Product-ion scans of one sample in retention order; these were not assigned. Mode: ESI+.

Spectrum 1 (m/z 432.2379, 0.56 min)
(338.1680,9)
(337.1659,45)
(320.1570,13)
(319.1544,100)
(302.1276,8)
(301.1438,13)
(224.0811,46)
(207.0541,13)
(206.0687,32)
(189.0441,7)
(188.0594,18)
(178.0750,6)
(147.1126,8)
(143.1178,8)
(137.0458,22)
(132.1013,8)
(129.1022,7)
(86.0964,10)

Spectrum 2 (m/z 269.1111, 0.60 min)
(267.1329,9)
(197.0553,8)
(179.0451,4)
(166.0985,7)
(165.0544,9)
(153.0450,8)
(152.0566,100)
(137.0456,43)
(136.0616,59)
(135.0297,12)
(84.0808,6)

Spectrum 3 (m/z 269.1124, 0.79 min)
(165.0544,7)
(153.0423,9)
(152.0564,100)
(137.0456,66)
(136.0752,16)
(135.0299,11)
(110.0351,5)

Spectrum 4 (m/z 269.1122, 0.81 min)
(165.0548,9)
(153.0423,11)
(152.0565,100)
(137.0452,46)
(136.0752,19)
(135.0298,12)
(123.0445,5)
(110.0345,5)

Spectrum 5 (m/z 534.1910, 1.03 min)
(532.2764,6)
(391.0972,7)
(388.1268,13)
(387.1224,38)
(370.1104,21)
(369.1120,100)
(369.0661,6)
(351.0993,9)
(316.1009,17)
(241.0563,9)
(240.0537,78)
(222.0440,59)
(204.0338,22)
(196.0649,16)
(188.0687,6)
(178.0535,17)
(166.0860,15)
(120.0812,8)

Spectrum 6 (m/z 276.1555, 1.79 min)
(252.9600,28)
(236.9434,7)
(235.9503,9)
(234.9512,100)
(230.9318,6)
(216.9415,20)
(204.9504,6)
(198.9310,18)
(174.0069,7)
(170.9601,8)
(169.9330,5)
(164.0243,8)
(146.0136,7)
(145.0604,10)
(143.1170,28)
(132.1012,28)
(120.0799,6)
(86.0960,25)

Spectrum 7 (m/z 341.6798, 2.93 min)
(324.1302,15)
(306.1201,12)
(288.1080,5)
(267.1089,8)
(253.0929,8)
(252.1096,7)
(249.0978,5)
(221.1028,7)
(207.0876,7)
(159.0759,5)
(156.0766,4)
(111.0729,5)
(110.0710,100)
(102.0548,4)
(86.0962,22)

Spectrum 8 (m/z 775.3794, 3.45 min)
(775.3819,12)
(669.3248,7)
(668.8268,9)
(666.3439,6)
(519.2787,8)
(456.2467,8)
(420.2090,15)
(327.2028,23)
(305.1822,9)
(301.1163,4)
(243.1332,9)
(215.1257,8)
(214.1186,67)
(187.1269,9)
(186.1237,100)
(169.0962,10)
(141.1017,8)
(86.0965,7)

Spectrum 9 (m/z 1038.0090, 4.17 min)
(1038.0166,100)
(1036.4846,10)
(1035.5684,9)
(1030.0009,9)
(1029.5092,22)
(1029.0029,21)
(1028.5021,25)
(373.2823,19)
(260.1965,14)
(235.1175,49)
(234.1316,9)
(229.1542,8)
(215.1397,11)
(180.1026,10)
(159.0925,10)
(147.1139,20)
(136.0752,12)
(86.0970,14)

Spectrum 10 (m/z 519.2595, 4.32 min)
(513.2443,7)
(386.1853,9)
(263.1019,6)
(251.1510,5)
(249.1608,14)
(237.1333,10)
(235.1070,8)
(229.1165,5)
(209.1401,11)
(159.0915,6)
(137.0781,9)
(136.0753,100)
(120.0794,19)
(119.0491,9)
(110.0708,41)
(91.0526,4)
(86.0962,14)

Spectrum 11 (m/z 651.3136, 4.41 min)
(612.3125,8)
(514.2503,4)
(513.2446,15)
(485.2514,4)
(392.1811,9)
(350.2161,4)
(310.2105,4)
(283.1282,10)
(277.1537,8)
(250.1626,7)
(249.1583,34)
(237.1324,7)
(209.1378,7)
(182.0804,11)
(137.0783,10)
(136.0749,100)
(110.0709,25)
(86.0962,8)

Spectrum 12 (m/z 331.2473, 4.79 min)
(317.0639,14)
(316.0532,53)
(315.0490,100)
(287.0527,25)
(286.0430,22)
(273.0406,11)
(270.0499,40)
(175.1499,13)
(135.1134,9)
(121.1017,15)
(119.0845,13)
(107.0866,8)
(105.0690,8)
(95.0839,9)
(67.0561,8)

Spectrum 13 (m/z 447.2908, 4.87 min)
(447.2928,100)
(411.1966,2)
(386.2611,4)
(286.1927,2)
(285.1884,3)
(221.1580,2)
(213.1600,2)
(145.0997,2)
(132.1010,4)
(107.0839,2)
(86.0964,4)

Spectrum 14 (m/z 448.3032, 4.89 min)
(448.3043,100)
(446.2655,2)
(445.2533,1)
(386.2637,2)
(368.2624,1)
(190.1239,1)
(185.1302,1)
(173.1293,1)
(151.1008,1)
(145.1033,1)
(132.1022,1)
(86.0963,2)

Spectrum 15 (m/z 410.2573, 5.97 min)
(408.3283,51)
(407.3287,26)
(388.8959,44)
(373.2747,31)
(370.8842,41)
(355.2631,74)
(327.2691,28)
(319.2415,30)
(309.2573,100)
(202.1228,33)
(199.1476,25)
(159.1195,27)
(147.1138,68)
(145.1002,53)
(131.0867,33)
(130.0873,82)
(129.1014,74)
(84.0799,98)

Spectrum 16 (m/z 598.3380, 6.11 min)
(593.3350,14)
(577.3009,9)
(576.3292,18)
(575.3278,42)
(464.2722,11)
(463.2737,23)
(462.2668,100)
(356.2666,14)
(355.2636,63)
(338.2557,11)
(337.2533,59)
(319.2418,18)
(227.1442,12)
(208.0612,82)
(190.0501,52)
(163.0580,12)
(162.0555,73)
(126.0228,18)

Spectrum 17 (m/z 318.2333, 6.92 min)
(259.1223,53)
(203.0587,45)
(161.1324,40)
(146.9943,39)
(135.1166,58)
(133.1014,100)
(123.1175,57)
(119.0853,65)
(109.1007,89)
(107.0871,74)
(105.0688,50)
(97.1007,66)
(97.0630,40)
(95.0837,97)
(93.0688,77)
(83.0858,61)
(81.0708,72)
(79.0553,56)

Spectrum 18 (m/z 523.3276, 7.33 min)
(523.3271,100)
(482.3730,4)
(482.3308,4)
(481.3695,25)
(481.3304,9)
(480.3506,3)
(479.3545,6)

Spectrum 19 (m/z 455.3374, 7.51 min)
(455.3375,100)
(387.2636,1)
(363.2901,2)
(177.1648,1)
(115.0373,16)

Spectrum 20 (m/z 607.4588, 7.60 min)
(607.4589,100)
(605.4315,1)
(338.2405,6)
(337.2377,28)
(293.2119,2)

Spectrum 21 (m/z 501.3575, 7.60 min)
(501.3599,42)
(499.3295,100)
(484.3069,5)

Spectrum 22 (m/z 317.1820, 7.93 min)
(317.1812,100)
(297.1426,6)
(279.1284,4)
(245.1091,8)
(227.0955,4)
(222.0712,4)
(189.0431,4)
(185.0477,5)
(165.0076,4)
(146.9979,6)
(137.0302,4)
(128.9878,6)
(110.9760,6)
(97.9681,4)

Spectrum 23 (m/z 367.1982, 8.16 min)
(367.1970,100)
(277.1161,7)
(227.0613,6)
(137.0274,5)
(97.9691,6)

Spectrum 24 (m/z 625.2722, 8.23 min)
(623.0375,23)
(622.0353,100)
(558.0228,4)
(540.0103,14)
(477.9922,5)

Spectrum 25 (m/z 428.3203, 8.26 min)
(169.0292,11)
(167.0933,6)
(166.0879,42)
(149.0590,6)
(121.0859,7)
(120.0816,100)
(113.0008,9)

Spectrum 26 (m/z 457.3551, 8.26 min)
(457.3532,100)
(455.3429,7)
(454.2510,5)
(441.3423,6)
(422.2157,8)
(413.3457,5)
(205.1219,12)
(199.1144,7)
(189.0904,5)
(177.0923,8)
(166.0963,7)
(165.0930,58)
(165.0729,7)
(163.1122,10)
(162.0238,21)
(156.9652,5)
(151.1152,4)
(149.1007,9)

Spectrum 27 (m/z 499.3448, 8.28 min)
(499.3441,100)
(497.3666,3)
(486.3120,1)
(485.3133,9)
(484.3112,22)
(482.3124,1)
(481.3356,4)
(463.3270,5)
(373.2232,4)
(372.2216,26)
(242.1197,2)
(218.1211,1)

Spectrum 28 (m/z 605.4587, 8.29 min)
(326.2192,20)
(325.2152,100)

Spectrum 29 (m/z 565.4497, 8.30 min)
(565.4499,100)
(563.4340,10)
(563.3369,3)
(295.2271,10)
(294.2165,3)
(293.2123,14)
(283.2664,2)

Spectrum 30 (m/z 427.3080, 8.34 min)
(427.3069,100)
(425.3627,4)
(425.2926,13)
(337.2062,5)
(169.0307,11)
(120.0814,6)
(113.0019,9)

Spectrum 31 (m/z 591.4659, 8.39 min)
(591.4665,100)
(589.3802,1)
(565.2936,1)
(564.2426,1)
(534.2664,3)
(533.2617,8)
(505.2280,1)
(461.2316,1)
(460.2313,1)
(453.2417,1)
(327.3409,1)
(322.2480,3)
(321.2442,12)
(311.3235,1)
(310.3138,1)
(294.2132,3)
(293.2108,16)

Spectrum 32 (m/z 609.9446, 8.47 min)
(479.2616,78)
(309.2826,78)
(303.2376,60)
(283.2668,74)
(175.1366,78)
(117.0915,100)

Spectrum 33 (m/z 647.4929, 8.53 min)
(647.4940,39)
(338.2433,20)
(337.2391,100)
(333.2437,14)

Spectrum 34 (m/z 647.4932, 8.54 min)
(647.4940,33)
(338.2421,22)
(337.2388,100)
(333.2444,15)

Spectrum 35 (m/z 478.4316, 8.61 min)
(447.2316,8)
(418.3764,5)
(417.3762,18)
(309.2847,10)
(156.9648,6)
(138.0627,14)
(137.0610,100)

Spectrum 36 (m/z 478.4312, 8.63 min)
(447.2311,8)
(418.3792,4)
(417.3794,15)
(310.2856,9)
(309.2828,24)
(156.9648,6)
(138.0649,9)
(137.0618,100)

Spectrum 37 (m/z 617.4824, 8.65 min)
(617.4827,39)
(615.5908,18)
(558.0240,5)
(540.0095,12)
(479.2559,6)
(477.9973,4)
(322.2489,12)
(321.2436,68)
(320.2314,14)
(319.2274,100)

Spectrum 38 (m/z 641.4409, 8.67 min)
(641.4404,100)
(344.2291,6)
(343.2263,30)
(342.2130,5)
(341.2097,23)
(310.3145,6)
(117.0910,7)

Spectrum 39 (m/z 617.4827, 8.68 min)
(617.4818,51)
(615.5889,32)
(615.4565,10)
(597.4059,10)
(558.0204,23)
(540.0135,25)
(480.2664,8)
(479.2567,16)
(478.0001,14)
(475.9973,10)
(455.9950,10)
(415.9809,9)
(393.9680,9)
(322.2472,11)
(321.2453,82)
(320.2320,19)
(319.2288,100)
(291.9413,6)

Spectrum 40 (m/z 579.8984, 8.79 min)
(577.4917,33)
(559.3690,24)
(475.2941,18)
(417.2513,23)
(279.2363,17)
(261.2256,29)
(203.1313,16)
(117.0937,22)
(109.1017,17)
(95.0883,17)
(87.0454,100)
(67.0553,19)

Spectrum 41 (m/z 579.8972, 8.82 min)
(578.3649,68)
(577.3635,85)
(577.3123,21)
(559.8710,25)
(559.3715,61)
(200.1225,19)
(145.0869,29)
(95.0862,35)
(87.0454,100)
(81.0734,27)

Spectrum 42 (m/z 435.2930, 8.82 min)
(433.2910,89)
(418.2657,43)
(417.2617,47)
(416.2623,17)
(377.2262,50)
(376.2177,13)
(375.2125,73)
(349.1923,14)
(333.1619,14)
(231.1534,58)
(217.1464,13)
(216.1387,100)
(203.1194,28)
(202.1238,20)
(188.1076,48)
(187.1029,15)
(169.0280,40)
(113.0014,33)

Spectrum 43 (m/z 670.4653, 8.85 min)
(670.4659,100)
(622.0435,6)
(175.1363,10)
(117.0919,6)

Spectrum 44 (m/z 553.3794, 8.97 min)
(553.3781,100)
(551.6338,6)
(550.6387,12)
(311.2972,3)

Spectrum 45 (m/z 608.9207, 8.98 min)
(607.3003,100)
(588.9050,8)
(588.3936,11)
(547.2823,15)
(417.2456,7)
(261.1674,6)
(203.1313,9)
(200.9553,5)
(175.1350,10)
(145.0880,15)
(117.0925,8)
(87.0453,48)

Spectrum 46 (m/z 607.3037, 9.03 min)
(607.3001,100)
(605.4844,29)
(605.4011,5)
(588.4082,4)
(548.2755,8)
(547.2816,22)
(461.2487,4)
(460.2371,3)
(203.1323,4)
(184.8929,4)
(117.0936,4)
(87.0454,11)

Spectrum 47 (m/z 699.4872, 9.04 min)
(699.4896,100)
(311.2936,7)
(306.2859,6)
(233.1775,7)
(186.1245,7)
(175.1368,10)
(81.0329,7)

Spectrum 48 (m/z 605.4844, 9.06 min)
(605.4850,100)
(603.4158,2)
(548.2823,1)
(322.2498,1)
(321.2461,10)
(308.2298,4)
(307.2287,15)
(87.0458,1)

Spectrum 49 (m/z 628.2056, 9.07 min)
(429.0967,10)
(373.0922,7)
(372.1067,8)
(371.1077,24)
(359.0349,25)
(357.0727,18)
(356.0763,33)
(355.0760,100)
(300.0672,12)
(299.0665,46)
(286.0147,8)
(285.0151,40)
(281.0565,8)
(225.0467,22)
(224.0674,11)
(223.0672,61)
(167.0571,8)
(73.0492,10)

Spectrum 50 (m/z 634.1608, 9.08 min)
(634.1584,100)
(362.0351,12)
(359.0744,12)
(358.0751,35)
(357.0721,42)
(356.0798,31)
(355.0760,15)
(302.0640,17)
(301.0639,28)
(300.0650,22)
(299.0715,14)
(287.0113,16)
(286.0151,14)
(285.0134,14)
(226.0507,14)
(225.0619,27)
(224.0682,19)
(223.0680,24)

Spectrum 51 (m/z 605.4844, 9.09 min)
(605.4847,100)
(603.4203,2)
(322.2513,3)
(321.2445,11)
(308.2335,3)
(307.2282,23)
(87.0468,1)

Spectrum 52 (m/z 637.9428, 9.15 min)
(635.1636,10)
(617.9055,12)
(617.4117,11)
(539.5378,8)
(538.5233,9)
(475.2909,9)
(457.2767,7)
(418.2611,7)
(261.1797,10)
(233.1786,8)
(226.9514,7)
(203.1303,16)
(175.1388,11)
(145.0846,7)
(117.0918,9)
(87.0459,100)

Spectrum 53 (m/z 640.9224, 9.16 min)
(640.9213,100)
(617.9094,4)
(617.4225,14)
(475.2971,3)
(417.2532,10)
(341.2001,3)
(261.1758,4)
(203.1300,7)
(145.0906,5)
(87.0459,35)

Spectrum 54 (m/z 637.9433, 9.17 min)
(635.1603,8)
(617.9200,13)
(617.4181,14)
(539.5370,6)
(538.5273,11)
(475.3000,7)
(417.2576,8)
(226.9527,13)
(203.1289,12)
(200.1272,7)
(175.1351,10)
(117.0935,15)
(88.0495,6)
(87.0456,100)
(81.0326,5)

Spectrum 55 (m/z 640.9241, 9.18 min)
(640.9238,100)
(617.9125,4)
(617.4183,9)
(591.3813,2)
(475.2974,3)
(417.2522,4)
(319.2248,2)
(205.1119,3)
(203.1343,6)
(200.1231,2)
(184.8967,2)
(117.0936,3)
(87.0466,23)
(81.0319,3)

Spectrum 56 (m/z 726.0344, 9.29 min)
(599.4398,72)
(538.5286,56)
(311.2946,41)
(175.1354,51)
(117.0941,100)
(87.0449,36)

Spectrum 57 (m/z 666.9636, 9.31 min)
(600.4461,11)
(599.4409,28)
(417.2457,12)
(203.1321,21)
(145.0892,12)
(117.0912,12)
(87.0461,100)

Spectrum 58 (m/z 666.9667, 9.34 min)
(647.4477,6)
(646.9416,8)
(646.4487,23)
(599.4459,10)
(533.3452,6)
(475.2961,9)
(261.1762,8)
(226.9587,6)
(203.1310,22)
(175.1365,8)
(145.0899,11)
(117.0930,19)
(88.0499,11)
(87.0458,100)

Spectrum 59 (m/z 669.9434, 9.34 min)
(669.9443,100)
(668.4182,2)
(647.4451,3)
(646.9465,6)
(646.4399,6)
(622.0333,2)
(599.4410,2)
(475.3030,2)
(420.8226,2)
(417.2518,2)
(359.2126,2)
(355.2708,2)
(261.1776,3)
(203.1327,6)
(200.1244,2)
(145.0885,3)
(88.0491,2)
(87.0462,24)

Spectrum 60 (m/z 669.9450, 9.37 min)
(669.9442,100)
(649.4290,2)
(646.9313,2)
(646.4363,7)
(599.4376,2)
(591.3818,3)
(475.2997,3)
(417.2553,2)
(356.2726,2)
(355.2619,3)
(341.2014,2)
(261.1750,4)
(255.1648,2)
(203.1320,4)
(145.0882,3)
(117.0935,2)
(87.0447,22)
(81.0329,3)

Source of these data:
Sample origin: Mus musculus
MS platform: maXis
Preparation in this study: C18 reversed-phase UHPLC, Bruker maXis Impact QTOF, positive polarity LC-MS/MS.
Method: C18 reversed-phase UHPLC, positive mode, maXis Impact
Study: SEED - Role of type I and type II natural killer T (NKT) cells in NASH (Non-alcoholic steatohepatitis)
